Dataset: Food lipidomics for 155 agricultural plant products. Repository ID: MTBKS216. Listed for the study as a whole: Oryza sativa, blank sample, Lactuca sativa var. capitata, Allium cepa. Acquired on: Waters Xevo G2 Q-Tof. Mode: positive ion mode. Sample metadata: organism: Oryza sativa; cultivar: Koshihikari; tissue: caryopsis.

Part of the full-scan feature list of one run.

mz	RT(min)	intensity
420.311	12.35	9.8e2
449.331	12.35	8.4e2
205.087	12.35	8.4e2
244.194	12.36	7.5e2
211.133	12.36	6.7e2
155.107	12.36	6.2e2
171.149	12.36	1.0e3
229.141	12.36	7.5e2
393.298	12.36	6.4e2
193.144	12.37	1.5e3
169.087	12.37	1.2e3
171.106	12.37	8.0e2
441.301	12.37	6.8e2
103.113	12.38	1.2e3
171.152	12.38	8.6e2
102.093	12.38	6.2e2
114.094	12.38	6.1e2
420.319	12.39	1.8e3
251.186	12.39	1.7e3
269.177	12.39	6.8e2
371.314	12.40	1.1e3
211.137	12.40	9.1e2
199.179	12.40	7.1e2
444.403	12.40	1.2e3
195.124	12.40	8.7e2
1056.995	12.40	6.7e2
169.089	12.41	1.0e3
102.094	12.41	7.7e2
123.078	12.42	9.9e2
241.141	12.42	7.4e2
195.098	12.42	6.8e2
199.167	12.42	6.6e2
193.151	12.42	6.5e2
253.143	12.42	5.9e2
111.091	12.42	1.2e3
217.106	12.42	6.7e2
129.103	12.43	1.8e3
393.289	12.43	6.5e2
155.109	12.43	6.0e2
151.100	12.43	7.9e2
103.114	12.43	1.0e3
183.095	12.43	7.3e2
260.147	12.44	6.3e2
690.489	12.44	8.3e2
195.125	12.44	6.4e2
102.091	12.45	6.5e2
201.112	12.45	7.0e2
193.142	12.46	8.9e2
139.050	12.46	6.5e2
188.955	12.46	1.3e3
449.339	12.46	1.2e3
211.135	12.46	7.8e2
167.036	12.46	6.1e2
420.318	12.46	1.7e3
399.346	12.46	1.3e3
103.112	12.47	9.7e2
119.090	12.47	6.5e2
171.104	12.47	6.2e2
251.186	12.48	1.8e3
163.138	12.48	1.1e3
1056.984	12.48	7.7e2
433.325	12.48	7.0e2
183.104	12.48	7.9e2
253.182	12.48	6.0e2
169.085	12.49	9.2e2
399.351	12.49	1.1e3
171.149	12.50	1.1e3
428.382	12.50	6.0e2
188.959	12.50	1.5e3
399.342	12.50	8.9e2
371.316	12.50	1.0e3
413.264	12.50	9.2e2
444.398	12.51	8.7e2
199.169	12.51	7.3e2
1057.989	12.51	7.1e2
237.170	12.51	7.1e2
478.349	12.51	6.9e2
338.338	12.51	6.7e2
103.113	12.52	1.1e3
190.958	12.52	1.4e3
478.371	12.52	6.9e2
183.098	12.53	1.2e3
227.129	12.53	1.1e3
444.402	12.53	7.5e2
205.090	12.54	6.2e2
207.163	12.55	1.3e3
151.099	12.55	1.2e3
171.102	12.55	6.4e2
449.339	12.56	9.8e2
229.104	12.56	6.3e2
371.305	12.56	8.8e2
399.349	12.57	1.0e3
229.144	12.57	8.5e2
183.099	12.57	8.7e2
477.350	12.58	1.1e3
255.160	12.58	7.3e2
874.777	12.58	7.2e2
213.115	12.58	6.5e2
251.185	12.60	1.9e3
427.376	12.60	1.7e3
1019.994	12.60	1.4e3
171.151	12.60	1.2e3
427.382	12.60	1.7e3
155.102	12.60	8.7e2
293.183	12.60	7.5e2
229.203	12.60	6.5e2
444.410	12.60	6.4e2
103.111	12.61	1.2e3
1046.997	12.61	6.1e2
413.268	12.61	9.9e2
1020.989	12.61	7.1e2
171.141	12.62	9.2e2
205.090	12.62	8.2e2
211.137	12.62	7.9e2
171.149	12.62	9.7e2
139.046	12.62	7.2e2
195.123	12.63	1.6e3
167.110	12.63	8.3e2
185.118	12.63	7.5e2
1060.014	12.63	9.0e2
201.113	12.63	6.3e2
449.354	12.64	8.3e2
111.093	12.64	6.5e2
1044.986	12.65	1.8e3
211.134	12.65	1.1e3
207.158	12.65	6.9e2
188.957	12.65	1.2e3
103.114	12.65	1.0e3
183.095	12.65	6.9e2
223.131	12.66	9.9e2
125.107	12.66	6.5e2
1045.988	12.66	1.1e3
117.095	12.67	6.9e2
293.198	12.67	7.0e2
309.225	12.68	8.7e2
294.191	12.68	6.4e2
117.090	12.68	8.9e2
195.120	12.68	8.0e2
420.308	12.69	8.0e2
1019.963	12.69	6.9e2
279.157	12.69	1.7e3
193.145	12.69	9.6e2
183.104	12.69	9.1e2
195.129	12.70	7.7e2
167.108	12.70	6.1e2
157.087	12.70	6.0e2
103.112	12.70	1.2e3
111.083	12.70	1.1e3
1019.002	12.70	8.0e2
449.341	12.70	7.7e2
139.051	12.70	6.5e2
267.157	12.70	8.4e2
185.121	12.71	7.5e2
205.086	12.71	7.3e2
450.347	12.71	6.3e2
209.120	12.72	1.1e3
420.323	12.73	9.2e2
155.069	12.73	7.1e2
171.148	12.73	1.0e3
399.344	12.73	9.1e2
1044.998	12.73	7.5e2
413.264	12.74	9.9e2
253.140	12.74	7.6e2
171.104	12.75	7.0e2
190.959	12.75	1.4e3
102.093	12.75	6.2e2
225.113	12.75	7.5e2
185.119	12.75	6.3e2
129.104	12.76	1.5e3
227.130	12.76	1.4e3
272.147	12.76	7.4e2
420.316	12.77	8.2e2
255.125	12.77	8.9e2
427.374	12.77	7.8e2
274.166	12.77	6.4e2
195.123	12.78	7.0e2
187.099	12.79	8.3e2
151.098	12.79	1.2e3
209.117	12.79	7.1e2
237.152	12.79	6.9e2
211.130	12.79	1.0e3
129.100	12.79	9.6e2
171.104	12.79	6.7e2
253.141	12.80	8.3e2
195.139	12.80	6.1e2
260.149	12.80	6.0e2
413.267	12.80	7.0e2
201.116	12.81	9.3e2
130.161	12.81	8.8e2
171.147	12.81	1.2e3
193.144	12.81	7.8e2
279.160	12.82	1.4e3
239.132	12.82	7.3e2
188.960	12.82	1.5e3
392.295	12.83	8.6e2
260.153	12.83	8.4e2
690.509	12.83	6.9e2
217.108	12.83	6.3e2
251.189	12.84	1.1e3
207.159	12.84	7.5e2
227.201	12.84	6.4e2
227.129	12.84	1.6e3
171.150	12.84	1.3e3
288.184	12.84	7.6e2
267.123	12.84	6.9e2
239.126	12.84	6.4e2
149.020	12.85	1.1e3
185.115	12.85	8.7e2
201.113	12.85	8.6e2
255.161	12.85	8.0e2
902.824	12.85	7.4e2
195.127	12.85	7.0e2
156.079	12.85	6.0e2
197.123	12.86	9.2e2
163.129	12.86	8.9e2
141.092	12.86	7.4e2
188.962	12.86	1.2e3
229.117	12.86	1.1e3
149.026	12.87	9.1e2
225.151	12.87	6.6e2
569.908	12.87	7.3e2
227.137	12.88	9.4e2
209.120	12.88	1.2e3
211.096	12.88	1.0e3
193.146	12.88	6.4e2
241.145	12.89	6.6e2
215.127	12.89	6.9e2
201.110	12.89	6.8e2
188.959	12.89	1.6e3
225.113	12.89	9.0e2
262.166	12.90	7.3e2
251.127	12.90	8.7e2
111.083	12.90	8.1e2
185.084	12.90	6.3e2
239.136	12.90	6.2e2
260.152	12.91	1.1e3
123.081	12.91	7.8e2
166.956	12.91	6.0e2
251.186	12.91	1.1e3
195.131	12.91	8.9e2
269.137	12.91	6.8e2
258.131	12.92	6.5e2
244.156	12.92	6.1e2
139.055	12.92	7.4e2
229.141	12.92	8.5e2
139.050	12.92	8.5e2
237.149	12.92	6.6e2
241.141	12.93	9.2e2
288.185	12.93	5.9e2
153.096	12.94	1.4e3
195.122	12.94	8.9e2
244.152	12.95	9.0e2
149.018	12.95	8.7e2
195.104	12.95	7.7e2
228.200	12.95	7.6e2
115.076	12.95	6.8e2
156.079	12.95	8.2e2
119.091	12.95	7.9e2
143.073	12.95	7.0e2
193.150	12.96	6.8e2
269.141	12.96	6.0e2
195.138	12.96	6.7e2
260.146	12.96	6.2e2
157.090	12.97	9.8e2
201.115	12.97	7.9e2
211.099	12.97	6.3e2
267.122	12.98	8.5e2
255.159	12.99	9.4e2
251.179	12.99	6.1e2
185.081	12.99	6.1e2
223.137	12.99	6.2e2
228.193	12.99	9.1e2
300.182	12.99	9.1e2
171.099	12.99	7.4e2
229.145	13.00	1.4e3
183.100	13.00	1.2e3
253.144	13.00	9.7e2
139.043	13.00	9.4e2
279.162	13.00	8.9e2
197.116	13.00	8.8e2
201.112	13.00	8.3e2
182.190	13.00	8.1e2
127.071	13.00	7.6e2
255.165	13.00	7.3e2
181.082	13.00	6.3e2
157.086	13.00	1.0e3
121.123	13.00	7.0e2
139.078	13.01	8.4e2
391.274	13.01	7.9e2
253.177	13.01	7.1e2
185.120	13.01	8.7e2
167.109	13.02	1.2e3
171.150	13.02	1.4e3
391.287	13.02	1.0e3
129.102	13.02	8.0e2
288.181	13.02	7.7e2
186.045	13.02	6.6e2
281.144	13.02	6.1e2
179.111	13.02	5.9e2
201.117	13.03	9.7e2
241.147	13.03	9.2e2
101.061	13.03	7.2e2
213.150	13.03	6.4e2
213.114	13.04	1.1e3
123.082	13.04	1.1e3
239.129	13.04	9.0e2
209.078	13.04	7.3e2
262.164	13.04	6.9e2
279.157	13.05	7.2e2
185.084	13.05	7.2e2
209.121	13.05	1.0e3
211.097	13.05	7.5e2
209.118	13.06	1.0e3
246.175	13.06	6.9e2
195.097	13.06	6.9e2
225.114	13.06	1.1e3
155.108	13.06	9.2e2
244.160	13.06	6.5e2
188.959	13.06	1.5e3
213.116	13.06	1.1e3
255.161	13.06	1.0e3
281.177	13.06	6.5e2
223.133	13.06	6.1e2
195.142	13.07	6.1e2
257.139	13.08	8.9e2
183.139	13.08	6.4e2
262.171	13.08	9.2e2
251.125	13.08	7.0e2
215.129	13.08	6.5e2
155.105	13.08	6.2e2
185.114	13.08	6.0e2
201.113	13.09	8.7e2
244.154	13.09	6.4e2
195.103	13.09	6.0e2
253.148	13.09	8.7e2
274.165	13.09	7.5e2
167.109	13.09	9.6e2
267.153	13.09	7.8e2
251.186	13.10	9.8e2
137.099	13.10	1.1e3
197.119	13.10	8.1e2
245.142	13.10	7.6e2
391.281	13.10	7.5e2
101.058	13.10	6.3e2
260.150	13.11	9.5e2
165.094	13.11	6.4e2
213.157	13.12	5.9e2
179.106	13.12	9.6e2
228.197	13.12	8.5e2
171.152	13.13	1.0e3
225.113	13.13	1.2e3
255.161	13.13	8.3e2
201.114	13.13	7.9e2
213.145	13.13	6.8e2
145.983	13.13	6.3e2
103.112	13.14	6.0e2
171.103	13.15	8.8e2
213.138	13.15	8.1e2
139.073	13.16	7.4e2
187.095	13.16	6.2e2
288.180	13.16	8.8e2
223.138	13.17	6.0e2
253.144	13.18	8.5e2
185.081	13.18	6.7e2
391.287	13.18	6.6e2
225.151	13.18	6.1e2
105.955	13.19	9.4e2
234.139	13.19	8.5e2
173.120	13.19	7.1e2
269.138	13.19	6.7e2
111.082	13.19	7.8e2
130.158	13.19	6.1e2
195.119	13.20	1.1e3
119.089	13.20	1.1e3
195.132	13.20	7.0e2
199.098	13.20	6.7e2
181.121	13.20	6.4e2
190.958	13.21	1.1e3
239.126	13.21	1.1e3
288.186	13.21	9.6e2
251.187	13.21	9.0e2
167.111	13.21	6.9e2
327.187	13.21	6.4e2
187.096	13.21	6.0e2
262.162	13.22	9.5e2
213.112	13.23	1.3e3
171.101	13.25	1.2e3
225.110	13.25	1.1e3
185.118	13.25	8.7e2
185.084	13.26	6.1e2
169.123	13.26	6.0e2
103.957	13.27	1.7e3
145.988	13.27	8.3e2
241.147	13.27	6.1e2
213.153	13.27	9.9e2
129.104	13.27	9.7e2
243.125	13.27	7.3e2
190.955	13.28	1.5e3
123.082	13.28	1.0e3
153.092	13.28	7.1e2
